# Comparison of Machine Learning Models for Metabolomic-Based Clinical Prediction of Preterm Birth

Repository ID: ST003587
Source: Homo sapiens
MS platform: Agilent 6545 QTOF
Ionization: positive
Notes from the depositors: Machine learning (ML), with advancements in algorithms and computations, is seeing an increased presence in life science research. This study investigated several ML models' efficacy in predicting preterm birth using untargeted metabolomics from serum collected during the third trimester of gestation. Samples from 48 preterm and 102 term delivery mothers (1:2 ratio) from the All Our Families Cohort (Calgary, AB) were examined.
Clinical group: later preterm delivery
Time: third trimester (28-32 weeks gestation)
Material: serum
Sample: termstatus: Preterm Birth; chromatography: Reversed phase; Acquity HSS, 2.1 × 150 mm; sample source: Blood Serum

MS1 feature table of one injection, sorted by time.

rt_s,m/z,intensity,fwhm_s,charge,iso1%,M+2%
582,590.320,3.6e3,4,1,28,-
582,604.290,2.1e3,6,1,27,-
582,287.632,1.6e3,7,2,35,-
582,546.795,1.1e3,4,2,101,-
582,844.474,8.9e2,4,2,102,-
582,325.670,7.5e2,7,-,-,-
582,575.885,6.5e2,16,2,72,-
583,568.336,4.3e3,5,1,28,-
583,855.563,2.0e3,11,-,-,-
583,548.298,1.9e3,4,2,50,-
583,558.292,1.4e3,5,-,-,-
583,271.657,1.0e3,5,-,-,-
583,619.255,8.4e2,5,1,32,-
583,835.979,7.7e2,3,2,64,-
583,841.965,6.7e2,4,2,59,-
583,281.643,6.6e2,7,-,-,-
583,372.526,6.2e2,4,3,56,-
583,288.633,4.4e3,5,2,31,-
583,798.978,2.6e3,3,2,86,-
583,200.201,1.8e3,4,1,15,-
583,287.130,1.7e3,6,-,-,-
583,550.302,1.4e3,4,2,50,-
583,280.649,1.9e3,6,2,21,-
584,549.297,9.3e2,4,-,-,-
584,559.295,7.7e2,6,2,44,-
584,811.537,3.5e3,9,1,39,-
584,813.986,1.8e3,4,2,81,-
584,810.977,9.0e2,4,2,87,-
584,560.296,8.5e2,4,2,55,-
584,265.143,7.6e2,5,-,-,-
584,551.311,3.7e3,4,2,58,-
584,567.370,6.5e2,8,-,-,-
585,300.633,6.9e2,6,2,41,-
585,305.135,6.5e2,5,-,-,-
585,972.575,8.1e2,3,1,44,-
585,634.307,6.3e2,5,-,-,-
586,453.244,3.7e3,4,1,22,-
586,628.298,9.6e2,7,1,25,-
586,651.297,6.5e2,4,-,-,-
587,140.068,2.0e3,5,-,-,-
587,219.195,1.6e3,4,-,-,-
587,339.191,1.2e3,5,-,-,-
587,236.221,7.2e2,3,-,-,-
588,556.349,4.0e3,13,2,53,-
588,307.166,2.1e3,4,1,24,-
588,528.409,7.1e2,8,-,-,-
588,274.112,7.1e2,5,-,-,-
588,149.023,7.0e2,4,-,-,-
588,406.272,6.7e2,15,-,-,-
588,325.176,1.2e3,4,1,26,-
588,327.213,9.6e2,3,-,-,-
588,291.192,1.2e3,6,-,-,-
589,273.109,4.4e3,5,-,-,-
589,454.291,1.5e3,4,-,-,-
589,347.160,1.1e3,5,1,36,-
589,352.198,1.0e3,4,-,-,-
590,414.785,9.9e2,13,-,-,-
590,279.195,2.4e3,4,1,21,-
590,553.871,1.1e3,13,2,64,-
590,202.591,8.5e2,4,-,-,-
591,391.163,1.6e3,3,-,-,-
591,531.858,1.5e3,12,2,55,-
591,437.192,1.3e3,9,-,-,-
591,535.339,1.1e3,12,2,36,-
591,295.189,9.8e2,3,-,-,-
591,738.504,7.9e2,8,-,-,-
591,673.924,6.5e2,13,-,-,-
592,263.198,1.4e3,4,-,-,-
592,84.959,1.2e3,20,-,-,-
592,319.223,1.1e3,10,-,-,-
592,737.501,2.2e3,8,-,-,-
593,673.423,9.1e2,13,-,-,-
594,501.332,1.1e3,9,-,-,-
594,508.337,6.8e2,5,-,-,-
594,339.213,2.8e3,3,1,18,-
594,381.223,6.7e2,8,-,-,-
595,297.146,8.0e2,4,2,40,-
595,373.237,1.4e3,6,2,30,-
597,317.208,1.1e3,7,1,25,-
597,315.194,3.0e3,4,1,21,-
597,197.593,1.5e3,4,-,-,-
597,651.911,1.1e3,11,-,-,-
597,337.176,1.1e3,3,-,-,-
597,275.161,6.9e2,6,-,-,-
597,274.180,3.8e3,4,1,18,-
597,332.137,2.5e3,4,1,19,30
597,509.845,1.7e3,13,2,60,-
597,641.287,1.0e3,3,1,34,67
597,619.304,7.5e2,3,-,-,-
597,621.303,6.2e2,3,-,-,-
598,400.125,2.4e3,3,1,20,29
598,421.745,1.9e3,4,2,49,-
598,218.106,1.6e3,4,-,-,-
598,177.080,1.1e3,4,-,-,-
598,107.966,1.0e3,9,-,-,-
598,435.134,8.9e2,4,-,-,-
598,349.167,2.6e3,3,2,46,-
598,651.409,1.3e3,14,-,-,-
598,368.218,1.3e3,4,1,30,-
598,482.753,8.8e2,3,2,69,-
598,236.095,8.4e2,4,-,-,-
598,718.529,8.0e2,10,1,42,-
598,452.124,6.3e2,4,-,-,-
598,249.184,3.2e3,4,1,18,-
598,546.354,2.0e3,5,1,30,-
598,670.315,1.5e3,3,1,44,-
598,203.107,1.0e3,4,-,-,-
598,568.336,7.7e2,4,-,-,-
598,639.385,7.1e2,4,-,-,-
598,221.116,6.4e2,5,-,-,-
599,489.338,4.7e3,7,-,-,-
599,161.096,4.1e3,4,1,14,-
599,194.593,3.6e3,5,2,27,-
599,332.221,3.5e3,4,1,20,-
599,215.106,3.4e3,4,2,27,-
599,449.148,1.5e3,5,-,-,-
599,350.166,9.3e2,3,-,-,-
599,410.147,9.0e2,5,-,-,-
599,165.054,6.9e2,5,-,-,-
599,408.121,6.6e2,4,-,-,-
599,325.199,4.5e3,4,1,18,-
599,393.158,3.4e3,4,-,-,-
599,328.178,3.3e3,3,2,37,-
599,206.101,3.2e3,5,2,25,-
599,101.949,1.4e3,18,-,-,-
599,297.239,1.0e3,4,-,-,-
599,165.075,1.0e3,4,-,-,-
599,957.630,6.9e2,14,1,59,-
599,629.898,1.6e3,10,2,43,-
599,370.257,6.8e2,4,-,-,-
600,491.313,1.4e3,11,-,-,-
600,359.217,1.1e3,5,-,-,-
600,321.239,7.5e2,17,-,-,-
600,142.976,1.2e3,19,-,-,-
600,333.202,6.8e2,9,-,-,-
601,351.213,1.8e3,6,1,21,-
601,269.208,8.3e2,9,-,-,-
601,295.225,7.9e2,5,-,-,-
601,357.201,8.7e2,4,-,-,-
601,570.354,6.2e2,7,-,-,-
601,629.396,2.1e3,11,-,-,-
601,277.215,7.5e2,5,-,-,-
601,335.218,6.3e2,7,-,-,-
602,539.318,3.5e3,5,-,-,-
602,487.832,2.1e3,11,2,46,-
602,400.722,1.3e3,3,2,52,-
602,351.182,6.9e2,5,-,-,-
602,626.918,6.9e2,10,2,81,-
602,476.274,4.6e3,4,1,20,-
602,305.208,1.5e3,9,1,22,-
602,157.083,9.9e2,18,-,-,-
602,495.293,7.1e2,3,-,-,-
602,246.623,1.7e3,4,-,-,-
602,604.905,8.4e2,13,2,66,-
603,479.319,1.1e3,13,2,47,-
603,607.383,3.1e3,12,-,-,-
603,504.307,7.0e2,4,-,-,-
603,327.192,2.8e3,5,1,21,-
603,261.182,9.4e2,9,-,-,-
604,429.141,7.5e2,3,-,-,-
604,607.885,2.1e3,12,2,37,-
604,674.503,8.1e2,9,-,-,-
604,279.194,6.2e2,3,-,-,-
604,465.819,1.7e3,14,2,61,-
604,329.207,9.5e2,3,-,-,-
604,339.191,9.0e2,4,-,-,-
604,505.310,7.3e2,5,3,54,-
605,467.260,3.5e3,5,1,22,-
605,457.306,9.8e2,13,2,60,-
605,140.068,2.0e3,2,-,-,-
605,421.745,8.4e2,3,2,51,-
606,913.605,1.5e3,9,1,45,-
606,618.246,7.0e2,8,-,-,-
606,830.549,7.8e2,4,1,40,-
606,962.592,7.5e2,4,1,51,-
606,297.146,3.2e3,7,2,38,-
606,597.280,1.3e3,8,-,-,-
606,276.633,1.2e3,7,2,38,-
606,522.795,8.4e2,4,2,90,-
606,595.255,6.4e2,8,-,-,-
606,269.643,6.3e2,7,-,-,-
606,356.526,6.3e2,5,-,-,-
607,298.144,1.3e3,7,2,41,-
607,526.302,1.2e3,5,2,55,-
607,587.311,1.0e3,6,-,-,-
607,799.980,7.6e2,4,2,76,-
607,524.298,2.0e3,5,2,52,-
607,313.669,7.3e2,9,2,54,-
607,762.978,2.0e3,4,2,83,-
607,296.145,8.4e2,7,2,36,-
607,445.312,8.4e2,8,-,-,-
607,280.171,6.8e2,7,-,-,-
608,586.308,4.9e3,6,-,-,-
608,580.291,1.7e3,7,1,33,-
608,808.474,1.1e3,5,2,84,-
608,295.642,9.7e2,7,1,31,-
608,540.319,1.5e3,5,2,51,-
608,534.292,1.2e3,6,-,-,-
608,790.994,1.2e3,3,2,70,-
608,586.373,7.9e2,14,-,-,-
